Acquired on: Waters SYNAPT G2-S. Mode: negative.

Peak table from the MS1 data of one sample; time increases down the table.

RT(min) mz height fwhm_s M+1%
1.79 382.094 1.6e4 17 -
1.79 310.111 1.4e4 13 -
1.79 253.080 1.1e4 17 -
1.79 315.068 9.8e3 24 -
1.79 263.020 7.0e3 17 -
1.79 355.084 6.1e3 21 17
1.79 147.065 5.3e3 12 -
1.79 108.021 4.1e3 42 -
1.79 191.055 3.8e3 29 -
1.79 202.070 3.1e3 12 -
1.79 359.050 2.6e3 17 -
1.85 227.995 2.4e4 20 9
1.85 230.011 2.0e4 12 -
1.85 245.112 1.4e4 24 -
1.85 293.083 5.8e3 29 -
1.85 220.974 4.7e3 20 -
1.85 249.059 4.6e3 33 -
1.85 161.044 3.5e3 17 -
1.93 206.996 3.0e5 20 -
1.93 303.069 5.6e4 12 -
1.93 274.000 3.3e4 24 -
1.93 377.139 3.2e4 12 -
1.93 278.068 3.1e4 12 -
1.93 357.077 2.9e4 12 17
1.93 145.061 1.1e4 12 -
1.93 232.974 9.7e3 16 -
1.93 329.081 8.9e3 24 -
1.93 183.029 6.5e3 12 -
1.93 168.029 5.0e3 24 -
1.93 127.040 4.8e3 24 -
1.93 249.005 4.4e3 20 -
1.93 148.040 3.5e3 20 -
1.93 131.035 3.4e3 20 -
1.93 153.019 3.3e3 33 -
1.93 277.035 3.0e3 32 -
1.93 419.149 2.7e3 53 -
1.99 324.069 3.1e5 17 -
1.99 195.051 2.2e5 17 -
1.99 218.995 1.6e5 17 -
1.99 246.990 7.5e4 12 -
1.99 125.024 4.0e4 12 -
1.99 233.011 2.7e4 20 -
1.99 227.102 2.4e4 12 -
1.99 167.034 2.0e4 20 -
1.99 113.024 1.8e4 70 5
1.99 193.034 1.4e4 17 -
1.99 242.011 1.3e4 16 -
1.99 160.040 8.6e3 12 -
1.99 137.024 7.1e3 17 -
1.99 327.068 5.2e3 12 -
1.99 401.102 4.5e3 17 21
1.99 365.044 3.2e3 24 -
1.99 343.097 2.8e3 46 -
1.99 144.030 2.5e3 29 -
2.05 204.980 1.6e5 12 -
2.05 194.045 1.2e5 12 -
2.05 230.995 8.9e4 21 10
2.05 375.125 7.6e4 16 14
2.05 361.146 6.2e4 16 17
2.05 150.056 4.1e4 16 -
2.05 258.990 4.1e4 12 -
2.05 284.122 3.7e4 12 -
2.05 151.040 2.2e4 21 -
2.05 267.096 1.8e4 21 -
2.05 259.128 1.5e4 24 -
2.05 211.060 1.3e4 29 -
2.05 363.161 1.3e4 16 -
2.05 341.081 1.2e4 16 -
2.05 291.015 1.2e4 21 -
2.05 415.118 7.2e3 21 -
2.05 162.023 6.7e3 21 -
2.05 179.034 6.7e3 21 -
2.05 123.045 6.2e3 21 -
2.05 292.083 4.2e3 24 -
2.05 393.133 3.4e3 34 -
2.05 187.060 3.4e3 12 -
2.05 123.009 2.6e3 24 -
2.05 189.076 2.5e3 29 -
2.13 188.986 1.1e6 25 -
2.13 303.015 2.3e5 17 -
2.13 109.030 1.5e5 17 -
2.13 371.093 7.5e4 13 17
2.13 305.030 5.0e4 17 -
2.13 121.030 4.7e4 25 -
2.13 144.045 4.6e4 25 10
2.13 203.001 1.9e4 33 -
2.13 415.155 1.1e4 17 24
2.13 393.075 1.1e4 17 -
2.13 387.124 2.4e3 13 -
2.19 261.005 8.3e5 13 -
2.19 193.050 7.5e4 21 -
2.19 181.050 4.0e4 13 -
2.19 158.082 1.4e4 21 -
2.19 333.115 9.1e3 24 -
2.19 293.122 5.5e3 25 -
2.19 149.060 5.3e3 17 -
2.19 163.040 5.3e3 34 -
2.19 215.091 4.8e3 17 -
2.19 199.096 4.8e3 17 -
2.19 379.156 4.2e3 21 -
2.19 417.170 4.1e3 24 -
2.19 405.171 3.9e3 17 -
2.19 135.045 3.7e3 33 -
2.27 172.991 1.2e6 25 -
2.27 369.077 6.1e4 21 -
2.27 369.023 3.6e4 12 -
2.27 276.999 8.6e3 22 -
2.27 160.040 7.3e3 17 -
2.27 399.123 2.4e3 21 -
2.33 212.002 6.7e6 17 -
2.33 218.995 3.8e5 17 -
2.33 275.020 2.6e5 17 -
2.33 132.045 8.3e4 21 -
2.33 139.040 2.8e4 29 -
2.33 245.010 1.4e4 21 -
2.33 195.065 6.8e3 17 -
2.41 145.062 5.2e5 12 -
2.41 179.053 1.1e5 21 -
2.41 383.039 8.0e4 16 17
2.41 250.070 4.6e4 25 -
2.41 399.160 2.2e4 12 22
2.41 233.011 2.1e4 17 -
2.41 403.154 1.4e4 32 20
2.41 128.035 1.1e4 24 -
2.41 206.081 7.9e3 25 -
2.41 322.091 6.3e3 33 -
2.41 306.098 3.9e3 24 -
2.41 165.055 3.3e3 12 -
2.41 399.087 2.9e3 25 -
2.41 443.185 2.9e3 42 -
2.47 287.021 1.9e6 12 -
2.47 413.139 5.3e5 12 16
2.47 241.117 3.5e5 17 10
2.47 207.065 1.1e5 25 -
2.47 175.024 3.2e4 34 7
2.47 373.108 2.6e4 21 19
2.47 335.131 2.2e4 21 -
2.47 357.114 1.5e4 17 -
2.47 401.175 1.1e4 29 22
2.47 401.139 5.9e3 20 -
2.47 197.081 2.4e3 57 -
2.53 371.130 2.5e4 16 -
2.53 131.036 3.6e3 16 -
2.53 259.116 3.4e3 33 -
2.53 257.101 2.6e3 16 -
2.61 368.075 2.0e4 17 -
2.61 361.109 1.1e4 29 -
2.61 215.091 8.2e3 17 -
2.61 455.148 6.1e3 20 -
2.61 299.073 5.4e3 25 -
2.61 383.092 4.8e3 32 -
2.61 329.120 4.6e3 25 -
2.61 393.170 3.1e3 20 -
2.61 429.169 2.7e3 29 24
2.61 285.131 2.7e3 49 -
2.67 201.112 1.2e5 17 -
2.67 130.087 2.0e4 24 -
2.67 343.135 1.7e4 17 14
2.67 193.047 8.4e3 25 -
2.67 199.096 7.7e3 17 -
2.67 245.046 6.9e3 25 -
2.67 405.169 5.0e3 20 -
2.67 225.111 4.5e3 25 -
2.67 341.120 4.4e3 20 -
2.67 237.073 3.3e3 20 -
2.67 183.101 3.0e3 41 -
2.67 245.137 2.6e3 29 -
2.75 203.000 6.3e5 22 -
2.75 345.151 8.4e4 17 -
2.75 427.117 4.5e4 13 17
2.75 331.118 3.8e4 17 -
2.75 349.145 1.2e4 17 -
2.75 157.086 1.1e4 24 -
2.75 449.099 1.0e4 24 -
2.75 239.089 9.0e3 24 -
2.75 347.130 4.9e3 34 -
2.75 421.165 4.3e3 17 -
2.75 429.131 4.1e3 32 -
2.75 387.124 3.8e3 36 -
2.75 333.115 2.9e3 17 -
2.75 308.114 2.4e3 29 -
2.81 427.190 2.4e4 15 24
2.81 243.121 2.3e4 25 -
2.81 363.124 1.8e4 17 -
2.81 264.085 1.3e4 25 -
2.81 295.126 8.1e3 36 -
2.81 397.107 6.1e3 20 -
2.81 265.103 5.6e3 24 -
2.81 385.106 5.5e3 17 -
2.81 151.039 5.0e3 20 -
2.81 573.171 2.9e3 29 -
2.89 187.007 5.5e6 12 -
2.89 107.050 4.5e5 12 -
2.89 350.083 6.3e4 20 16
2.89 193.034 2.6e4 15 -
2.89 616.201 8.2e3 12 -
2.89 192.065 4.8e3 12 -
2.95 217.016 2.8e4 12 -
2.95 194.044 1.6e4 32 -
2.95 225.075 7.8e3 42 -
2.95 273.004 3.9e3 25 -
2.95 173.081 3.7e3 25 -
3.01 203.001 5.4e4 15 -
3.01 373.108 2.9e4 12 -
3.01 395.090 1.1e4 24 -
3.01 123.045 8.0e3 15 -
3.01 557.050 4.8e3 15 -
3.01 360.133 4.1e3 15 -
3.01 411.122 2.8e3 29 -
3.01 195.064 2.7e3 20 -
3.01 421.164 2.6e3 15 -
3.09 342.097 8.8e5 17 14
3.09 255.133 2.2e5 12 -
3.09 145.061 5.4e4 17 -
3.09 375.124 4.4e4 21 16
3.09 401.137 2.8e4 17 19
3.09 397.105 8.2e3 28 -
3.09 335.131 6.3e3 17 -
3.09 447.215 5.5e3 17 -
3.09 241.106 3.5e3 32 -
3.09 347.165 2.9e3 25 -
3.09 403.190 2.7e3 20 -
3.15 185.081 8.5e4 17 -
3.15 207.062 3.0e4 20 -
3.15 459.143 2.3e4 24 -
3.15 445.164 1.3e4 17 28
3.15 141.092 7.6e3 17 -
3.15 403.154 7.6e3 28 -
3.15 401.175 7.5e3 32 23
3.15 429.205 5.6e3 69 -
3.15 171.102 4.3e3 17 -
3.15 333.151 3.8e3 21 -
3.15 443.148 2.5e3 32 -
3.23 478.163 1.7e4 21 -
3.23 305.097 1.7e4 21 -
3.23 349.145 9.7e3 17 -
3.23 219.122 9.4e3 17 -
3.23 239.088 7.8e3 20 -
3.23 199.096 3.6e3 21 -
3.23 371.126 2.6e3 17 -
3.29 359.129 2.4e4 17 -
3.29 267.132 1.6e4 17 -
3.29 321.151 9.3e3 17 -
3.29 381.112 5.2e3 17 -
3.37 439.153 7.6e4 15 20
3.37 243.122 1.2e4 15 17
3.37 285.130 3.9e3 15 -
3.37 405.170 3.8e3 20 20
3.37 259.025 3.2e3 45 -
3.37 431.220 2.6e3 28 -
3.37 451.113 2.5e3 15 -
3.42 193.050 5.6e3 28 -
3.42 185.118 2.6e3 28 -
3.48 399.159 2.7e4 12 -
3.48 449.195 2.3e4 12 23
3.48 363.160 1.3e4 20 -
3.48 459.143 1.2e4 17 -
3.48 453.169 6.6e3 15 -
3.48 401.101 4.3e3 33 -
3.48 447.180 2.8e3 15 30
3.48 467.144 2.6e3 20 -
3.56 361.145 3.6e4 28 17
3.56 383.127 9.7e3 37 26
3.56 385.181 9.5e3 17 -
3.56 153.091 6.2e3 13 -
3.56 385.144 5.8e3 17 36
3.56 617.209 4.3e3 20 -
3.56 185.081 3.8e3 20 -
3.56 425.175 3.7e3 17 -
3.56 419.125 3.6e3 17 -
3.56 407.185 3.1e3 20 -
3.56 269.137 3.0e3 20 -
3.62 269.148 3.6e4 24 -
3.62 197.081 2.4e4 13 -
3.62 387.196 1.5e4 12 -
3.62 219.062 1.4e4 13 -
3.62 141.092 5.2e3 20 -
3.62 245.137 3.4e3 21 -
3.70 257.148 1.3e5 21 -
3.70 243.122 1.9e4 17 -
3.70 207.062 8.6e3 12 -
3.70 471.179 8.3e3 13 -
3.70 265.103 5.7e3 44 -
3.70 343.135 4.9e3 17 -
3.70 431.090 3.7e3 24 25
3.76 413.138 1.4e4 32 22
3.76 381.113 5.3e3 17 -
3.76 405.170 3.7e3 33 -
3.76 435.120 3.2e3 32 -
3.76 419.148 3.0e3 21 -
3.84 465.130 6.8e4 37 20
3.84 459.144 6.1e4 12 20
3.84 409.107 1.6e4 17 17
3.84 481.125 1.2e4 15 -
3.84 283.116 7.2e3 15 -
3.84 445.176 6.3e3 28 -
3.84 450.055 5.9e3 20 37
3.84 222.972 5.8e3 12 -
3.84 755.259 5.6e3 17 -
3.84 485.158 5.4e3 25 24
3.84 517.094 4.0e3 15 -
3.84 335.131 3.8e3 20 -
3.84 239.127 3.6e3 37 -
3.84 455.101 2.4e3 24 -
3.90 397.145 2.4e6 12 17
3.90 817.273 2.9e5 12 37
3.90 795.292 2.7e5 12 37
3.90 175.024 2.0e5 17 6
3.90 848.202 1.2e4 12 -
3.90 400.153 8.9e3 33 -
3.90 833.248 8.1e3 20 38
3.90 449.195 7.8e3 17 -
3.90 377.140 7.6e3 17 19
3.90 131.035 6.3e3 17 -
3.90 133.014 6.1e3 12 -
3.90 197.118 3.4e3 20 -
3.90 559.193 3.2e3 17 -
3.90 157.013 2.8e3 17 -
3.96 359.130 4.0e4 12 16
3.96 183.102 2.1e4 15 -
3.96 363.161 2.0e4 15 15
3.96 429.170 1.1e4 15 -
3.96 427.116 1.1e4 20 -
3.96 457.127 8.1e3 15 -
3.96 779.257 5.9e3 29 44
3.96 781.272 3.8e3 44 -
3.96 479.109 2.7e3 24 -
3.96 431.147 2.6e3 15 -
3.96 201.022 2.4e3 25 -
4.04 217.016 9.5e3 13 -
4.04 419.125 7.6e3 17 -
4.04 528.108 3.8e3 17 28
4.04 479.219 2.9e3 20 -
4.04 431.185 2.8e3 118 -
4.04 227.127 2.6e3 20 -
4.10 533.115 7.9e3 37 25
4.10 383.165 6.5e3 29 21
4.10 496.058 4.8e3 20 -
4.10 481.102 2.7e3 37 -
4.18 397.144 3.0e6 17 17
4.18 795.289 2.0e6 17 -
4.18 193.034 3.6e5 17 5
4.18 817.271 3.1e5 20 35
4.18 175.024 2.3e5 20 6
4.18 797.295 1.9e5 22 -
4.18 113.024 1.1e5 20 5
4.18 221.116 6.6e4 17 12
4.18 807.252 3.5e4 22 -
4.18 497.066 3.3e4 17 -
4.18 177.127 2.7e4 17 12
4.18 848.200 1.5e4 17 43
4.18 409.106 9.3e3 17 21
4.18 103.004 5.8e3 17 -
4.18 131.035 5.6e3 24 -
4.18 829.233 5.6e3 20 43
4.18 399.123 4.0e3 32 18
4.18 157.014 3.6e3 20 -
4.18 101.024 2.5e3 25 -
4.24 831.249 4.1e4 17 35
4.24 809.267 3.8e4 17 39
4.24 361.145 1.3e4 17 -
4.24 235.095 1.3e4 12 -
4.24 447.179 6.4e3 17 -
4.24 241.106 3.8e3 37 -
4.32 411.123 3.8e6 15 19
4.32 845.228 2.3e5 15 37
4.32 433.104 1.4e5 20 18
4.32 823.247 1.0e5 15 37
4.32 485.157 6.7e4 12 22
4.32 471.178 6.4e4 15 22
4.32 511.045 1.8e4 15 30
4.32 187.096 1.7e4 15 9
4.32 414.130 1.2e4 20 14
4.32 463.116 1.2e4 20 -
4.32 396.106 9.9e3 12 23
4.32 191.106 5.9e3 15 -
4.32 393.113 5.6e3 15 -
4.32 271.092 5.3e3 15 23
4.32 133.014 5.2e3 20 -
4.32 509.088 4.8e3 15 -
4.32 125.097 3.6e3 12 -
4.32 449.077 3.5e3 20 24
4.32 431.036 3.5e3 24 -
4.38 292.116 2.2e4 20 -
4.38 501.090 6.8e3 17 25
4.38 464.033 6.4e3 17 28
4.43 373.145 1.1e4 12 -
4.43 153.092 3.4e3 29 -
4.43 183.101 3.4e3 24 -
4.51 269.148 9.2e5 17 12
4.51 337.133 2.7e4 12 -
4.51 251.137 1.7e4 17 -
4.51 145.061 1.6e4 20 -
4.51 409.106 1.1e4 17 20
4.51 389.138 8.4e3 17 -
4.51 725.234 6.1e3 12 -
4.51 375.159 3.6e3 20 26
4.57 345.150 3.2e6 17 15
4.57 405.169 1.6e5 17 18
4.57 713.283 1.3e5 24 -
